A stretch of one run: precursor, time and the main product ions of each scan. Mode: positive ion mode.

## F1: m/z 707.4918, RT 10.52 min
strong (>30%): 117.096 175.137 380.248 389.253 409.269 410.261 438.287 439.281 447.294 467.310 468.300 497.322 505.337 526.344 563.377 621.418 679.460 681.442

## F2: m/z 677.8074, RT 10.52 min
strong (>30%): 117.096 175.137 380.249 389.253 395.255 409.270 419.264 424.276 447.294 453.296 477.306 482.317 505.335 563.377 621.418 651.431 675.197 675.443

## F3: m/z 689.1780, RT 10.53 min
strong (>30%): 117.096 175.137 389.253 405.248 417.267 438.291 446.289 447.295 463.289 475.308 504.330 505.335 563.377 621.418 637.416 679.461 686.792 687.129

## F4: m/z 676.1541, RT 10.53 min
strong (>30%): 117.096 361.224 389.253 395.253 409.270 419.265 424.276 447.294 453.295 477.306 482.315 505.337 563.379 593.389 621.419 651.429 673.126 673.459

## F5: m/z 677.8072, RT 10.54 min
strong (>30%): 117.097 175.138 389.253 409.271 419.263 424.275 438.292 447.294 453.296 467.312 477.305 482.317 505.337 511.338 563.380 593.388 621.419 651.431

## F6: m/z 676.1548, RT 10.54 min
strong (>30%): 117.097 175.137 361.223 380.247 389.256 409.270 419.265 424.276 438.291 447.294 453.297 477.305 482.318 505.338 535.348 563.379 621.419 651.431

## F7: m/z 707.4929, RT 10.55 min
strong (>30%): 117.096 175.138 381.240 389.253 409.269 410.262 438.291 439.280 447.295 467.310 468.302 497.324 505.336 526.344 563.380 621.419 679.462 681.444

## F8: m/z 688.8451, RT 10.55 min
strong (>30%): 117.096 175.138 389.254 405.248 409.271 417.267 438.291 446.288 447.294 475.308 504.330 505.336 563.379 579.375 621.418 679.461 686.792 687.129

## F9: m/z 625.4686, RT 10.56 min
strong (>30%): 117.096 380.249 389.254 409.270 438.291 447.295 467.312 496.331 505.337 563.378 621.420
medium (5-30%): 175.137 313.201 331.214 351.229 438.794 467.813 622.423

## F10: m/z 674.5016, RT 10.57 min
strong (>30%): 117.096 175.138 361.222 389.254 409.269 419.265 424.276 438.291 447.295 453.294 477.304 482.315 505.335 535.346 563.376 593.389 621.418 651.430

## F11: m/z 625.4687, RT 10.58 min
strong (>30%): 117.096 175.138 331.212 380.249 389.254 409.270 438.290 447.294 467.312 496.332 505.336 563.378 621.420
medium (5-30%): 313.201 371.243 409.772 438.791 622.423

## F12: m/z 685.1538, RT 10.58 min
strong (>30%): 117.097 157.127 175.137 233.177 389.253 405.249 447.297 463.291 505.338 563.374 621.419 628.761 629.101 662.790 663.115 663.455 679.463 683.123

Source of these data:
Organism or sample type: Mus musculus
Instrument: impact
Preparation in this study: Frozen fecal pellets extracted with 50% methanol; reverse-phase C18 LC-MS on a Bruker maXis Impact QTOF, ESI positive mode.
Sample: health: Chagas disease (infected); infection phase: post; method: LC-MS C18 positive ESI, maXis Impact; extract: 50% methanol; treatment: Trypanosoma cruzi infection (CL+Luc); latitude and longitude as deposited: 32.84 N, 117.26 W; material: feces; time: day 17 post-infection
Keywords: Chagas, fecal, Trypanosoma cruzi
